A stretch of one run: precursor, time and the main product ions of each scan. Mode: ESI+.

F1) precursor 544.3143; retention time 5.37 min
524.322 100
525.325 43
398.179 29
506.311 21
526.317 19
510.305 15
302.159 12
507.312 12
320.220 12
527.306 12
167.144 11
399.187 9
212.093 9
410.180 9
292.227 9
114.053 8
195.175 8
303.160 7
300.147 6
420.271 6
140.067 6
205.157 6
286.126 6
149.133 6
226.111 5
288.146 5
339.167 5
310.255 5

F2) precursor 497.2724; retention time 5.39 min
497.270 100
244.132 11
250.110 9
255.104 7
420.248 7
302.990 6
410.196 6
341.675 5
422.243 5
366.207 5
327.683 5
172.099 5
341.203 5
154.087 5
273.118 5
339.162 5
430.712 5
312.170 5
134.100 5
353.197 5
349.668 5
474.543 5
481.125 5
329.165 4
281.149 4
347.672 4
217.012 4
304.148 4

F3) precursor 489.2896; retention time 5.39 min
348.195 100
340.174 71
394.193 61
341.179 60
348.701 60
489.290 54
469.294 44
453.299 44
313.659 39
408.738 37
210.042 36
254.137 35
226.106 35
168.146 31
310.666 30
338.207 25
305.152 24
229.061 24
230.139 23
361.183 23
396.306 23
154.085 22
440.365 22
414.162 22
313.162 22
317.176 22
379.226 22
433.241 22

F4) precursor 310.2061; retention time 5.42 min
293.211 100
291.145 26
149.092 23
294.214 21
275.197 18
207.102 13
256.047 13
215.075 9
211.132 9
236.134 9
277.218 9
150.098 8
154.087 8
282.139 8
175.152 8
300.244 8
136.005 8
137.133 7
212.140 7
257.184 7
299.143 7
128.990 7
233.185 7
233.090 7
267.851 7
184.146 7
192.918 7
294.093 7

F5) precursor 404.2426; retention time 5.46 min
404.239 100
166.084 7
367.264 5
255.144 5
164.072 4
252.144 4
368.265 4
309.203 4
223.121 4
237.211 4
270.922 4
138.091 4
167.089 4
385.750 4
268.102 3
256.144 3
223.091 3
385.211 3
175.025 3
226.103 3
305.169 3
402.226 3
144.103 3
170.082 3
177.091 3
222.124 3
229.080 3
233.924 3

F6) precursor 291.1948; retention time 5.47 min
291.193 100
280.048 19
276.201 17
256.049 16
289.177 16
244.052 12
264.134 11
143.083 10
254.097 10
145.005 10
190.032 10
283.929 10
194.054 10
200.069 10
160.133 9
140.985 9
239.043 9
206.096 9
214.917 9
180.040 8
247.125 8
276.139 8
107.051 8
250.109 8
124.989 8
215.055 8

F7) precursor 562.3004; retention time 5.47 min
562.298 100
394.148 92
450.174 63
492.295 54
308.147 50
378.226 44
310.127 41
378.152 32
395.156 29
380.167 27
308.118 22
490.275 21
267.086 19
194.078 19
322.125 16
342.204 16
365.137 16
493.296 16
366.151 15
491.277 15
358.204 14
281.095 14
222.071 14
514.294 12
210.040 12
294.132 12
476.267 12
279.161 11

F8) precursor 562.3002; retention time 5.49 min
562.299 100
450.172 49
394.148 46
378.152 32
490.277 28
308.147 28
281.098 26
492.293 22
376.211 21
491.282 16
310.131 14
194.076 12
380.171 11
322.128 10
548.277 10
195.060 9
358.201 9
308.108 8
377.210 8
427.147 8
378.225 8
379.235 8
324.140 7
395.141 7
493.293 7
291.194 7
366.154 7
294.124 7

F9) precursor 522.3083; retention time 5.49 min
193.158 100
522.306 50
318.206 36
290.211 34
194.163 25
302.158 10
436.045 8
500.281 7
463.041 7
233.063 6
309.913 6
432.305 6
493.785 6
371.844 6
440.240 6
303.225 6
433.211 6
439.750 6
458.223 6
123.079 6
458.836 6
180.112 6
319.659 6
410.158 6
487.098 6
121.106 5
244.130 5
268.112 5

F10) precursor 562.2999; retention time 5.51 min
562.299 100
450.173 68
378.149 36
376.205 29
308.146 28
490.278 26
281.095 20
324.139 18
322.127 16
358.199 15
394.148 15
472.265 14
310.124 13
548.273 13
194.077 13
366.150 13
380.167 10
491.280 10
492.296 10
278.098 9
267.081 8
381.172 7
451.237 7
306.131 7
411.158 7
222.072 7
560.265 6
545.288 6

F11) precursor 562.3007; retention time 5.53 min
562.299 100
450.173 41
378.154 19
394.146 15
490.273 13
308.146 10
492.295 9
281.099 8
378.220 7
194.081 7
427.157 6
322.125 6
380.166 6
308.104 5
310.125 5
376.211 5
250.105 5
451.250 4
291.193 4
395.158 4
252.117 4
358.190 4
491.272 4
310.150 4
560.292 4
476.735 4
548.284 4
347.153 4

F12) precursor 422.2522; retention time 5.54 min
250.107 100
228.122 34
164.069 31
306.132 30
166.084 27
422.251 25
222.108 23
283.100 21
236.094 15
234.111 14
251.109 12
268.113 12
419.192 10
155.081 9
134.102 9
205.083 9
134.054 8
139.080 8
221.112 8
323.152 8
300.145 8
235.122 8
170.056 7
341.907 7
383.171 7
309.212 7
193.067 7
331.684 7

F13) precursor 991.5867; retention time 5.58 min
991.581 100
989.573 7
401.202 3
342.186 3
169.102 3
624.271 3
979.490 3
889.760 3
934.339 3
412.199 3
506.228 3
708.315 3
268.121 2
739.604 2
395.276 2
625.261 2
705.394 2
705.917 2
989.069 2
328.227 2
654.373 2
865.519 2
338.097 2
559.346 2
981.977 2
327.193 2
348.217 2
499.288 2

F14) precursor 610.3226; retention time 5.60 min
464.189 100
393.188 20
562.299 20
564.313 18
281.176 14
392.167 14
380.163 13
465.193 13
610.315 13
565.312 12
278.095 11
411.146 10
563.299 10
449.002 9
507.182 8
593.242 8
300.083 7
407.658 7
554.293 7
306.154 7
482.982 7
532.070 7
181.051 7
393.159 7
493.289 7
308.140 7
376.236 7
282.101 6

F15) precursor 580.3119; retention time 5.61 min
580.308 100
464.188 45
392.167 16
465.190 13
380.165 7
278.098 5
308.144 5
393.169 4
281.099 4
562.297 4
466.195 3
324.140 2
194.078 2
394.177 2
279.106 2
411.148 2
546.298 1
322.126 1
563.301 1
376.208 1
381.170 1
379.156 1
279.163 1
378.150 1
412.147 1
436.184 1

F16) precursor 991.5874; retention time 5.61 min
991.579 100
989.572 3
900.873 2
431.319 2
330.126 2
967.573 2
912.145 2
408.164 2
410.218 2
497.767 2
169.094 2
383.049 2
418.112 2
582.308 2
837.472 2
275.095 2
507.164 2
900.120 2
90.974 2
618.248 2
465.171 2
623.356 2
973.616 2
327.902 2
597.239 2
690.111 2
700.723 2
338.108 2

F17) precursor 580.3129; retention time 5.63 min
580.310 100
464.189 47
392.168 20
465.192 11
380.166 5
562.298 5
281.100 4
393.170 4
278.099 4
308.146 3
324.141 3
466.193 2
411.149 2
322.125 2
540.311 1
563.302 1
194.079 1
490.274 1
524.323 1
378.152 1
381.167 1
379.156 1

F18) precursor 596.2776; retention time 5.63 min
596.275 100
480.155 48
312.077 31
238.040 27
594.233 18
228.051 17
294.063 17
210.049 16
464.179 16
226.033 15
239.035 15
427.157 14
426.143 14
481.159 14
408.133 13
282.062 11
524.257 11
301.108 11
267.073 11
246.067 10
376.143 10
480.274 10
152.075 10
226.951 10
192.065 9
209.035 9
260.084 9
300.075 9

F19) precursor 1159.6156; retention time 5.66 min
602.289 100
486.170 89
330.128 85
1159.612 54
603.293 46
512.254 37
398.193 26
487.174 24
402.151 20
530.271 18
604.291 16
596.271 14
331.132 14
480.153 13
249.065 13
481.158 12
584.287 12
392.171 12
580.305 11
488.176 11
531.271 11
399.189 10
414.145 10
332.137 9
1155.606 9
274.097 8
581.325 8
597.286 8

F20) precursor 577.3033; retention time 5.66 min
464.190 100
465.193 16
392.168 12
281.099 5
380.167 5
562.297 3
558.326 2
559.328 2
322.127 2

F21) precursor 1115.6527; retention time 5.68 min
558.327 100
559.331 31
524.322 23
540.316 22
302.159 15
300.143 11
424.198 6
506.311 6
580.313 6
560.332 5
564.311 5
541.321 5
525.327 5
308.221 4
562.294 3
154.085 3
336.213 3
412.194 3
303.162 3
170.080 3
542.315 2
193.160 2
442.208 2
238.111 2
198.078 2
396.207 2

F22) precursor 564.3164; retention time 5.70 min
564.315 100
394.143 20
492.293 20
360.216 18
302.159 16
527.326 13
281.098 13
450.169 13
543.330 13
322.128 10
493.300 9
380.170 9
378.226 9
324.145 9
562.293 8
541.328 8
427.144 8
474.283 8
325.140 7
303.156 6
525.317 6
451.183 6
507.301 5
308.149 5
540.304 5
342.199 5
528.340 5
546.312 5

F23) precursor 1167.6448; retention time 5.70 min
464.188 100
610.317 74
580.308 56
564.315 33
611.322 32
465.194 29
562.298 21
581.312 17
602.286 17
565.317 12
612.324 10
563.298 9
330.126 8
1159.606 8
1161.628 7
586.296 7
1167.637 7
604.295 7
492.291 7
1165.590 6
411.152 6
486.169 6
1160.599 6
584.280 6
603.293 6
310.033 6
605.307 5
216.059 5

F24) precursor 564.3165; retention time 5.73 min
564.315 100
492.292 17
360.212 13
281.099 11
378.223 9
342.200 8
546.301 8
308.147 7
394.147 7
194.080 7
475.286 6
450.181 6
322.124 6
474.277 5
527.326 5
361.214 5
138.054 5
380.168 5
561.327 5
324.142 5
302.157 5
526.320 4
493.288 4
378.148 4
543.326 4
562.291 4
547.293 4
540.332 4

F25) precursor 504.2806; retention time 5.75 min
504.276 100
497.283 12
153.056 8
439.224 7
244.133 7
389.695 7
378.087 6
403.785 6
497.781 6
325.144 6
389.726 6
438.729 6
196.152 6
325.172 6
326.175 6
389.252 6
317.172 6
403.696 6
202.084 6
381.707 6
481.138 6
386.716 5
361.688 5
390.117 5
275.118 5
319.153 5
461.787 5
298.121 5

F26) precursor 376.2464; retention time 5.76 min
376.246 100
297.200 9
222.115 8
166.081 8
122.096 8
152.117 7
359.220 7
153.095 6
307.192 6
331.179 6
374.354 6
146.957 6
167.084 6
277.135 6
284.090 6
202.038 5
243.136 5
352.879 5
374.222 5
246.062 5

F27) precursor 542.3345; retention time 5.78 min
524.321 100
525.324 52
302.158 19
320.220 13
292.226 12
526.327 12
506.311 10
167.144 8
434.287 5
507.310 4
321.227 4
205.159 4
300.141 4
170.082 4
303.158 3
114.056 3
293.228 3
177.163 2
152.072 2
542.334 2
507.788 2
116.071 2
198.079 2
149.133 2

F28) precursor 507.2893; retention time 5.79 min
504.778 100
507.287 97
504.276 79
505.280 41
505.782 23
497.282 12
337.139 10
364.190 9
439.230 9
498.789 9
277.102 8
497.789 8
387.188 8
485.244 8
97.066 7
347.692 7
378.161 7
451.038 7
457.822 7
504.197 7
434.695 7
231.125 7
332.659 7
332.684 7
304.154 7
330.148 7
345.671 6
423.194 6

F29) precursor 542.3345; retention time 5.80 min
524.321 100
525.324 36
302.159 14
167.144 10
292.225 9
506.309 8
526.327 7
320.222 7
507.291 4
116.071 4
507.782 4
434.286 4
223.170 3
170.086 3
198.074 2
154.080 2
508.297 2
321.226 2
300.145 2

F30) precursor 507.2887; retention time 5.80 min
504.777 100
504.277 82
507.287 64
505.278 38
505.775 15
244.133 12
497.281 11
495.795 8
304.139 8
166.127 7
383.717 7
505.072 7
183.108 5
208.135 5
347.675 5
382.189 5
300.141 5
254.113 5
168.143 5
361.675 5
491.302 5
361.191 5
362.197 5
489.253 5
497.784 5
341.149 5
322.154 5
312.145 5

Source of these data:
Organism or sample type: Cyanobacteria
MS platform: maXis
Study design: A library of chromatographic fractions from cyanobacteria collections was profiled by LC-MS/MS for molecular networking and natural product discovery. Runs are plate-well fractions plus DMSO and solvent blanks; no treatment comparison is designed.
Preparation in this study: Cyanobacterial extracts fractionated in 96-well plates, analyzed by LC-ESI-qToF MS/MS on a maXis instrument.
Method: LC-ESI-qToF MS/MS, maXis
Title: Cyanobacteria
MassIVE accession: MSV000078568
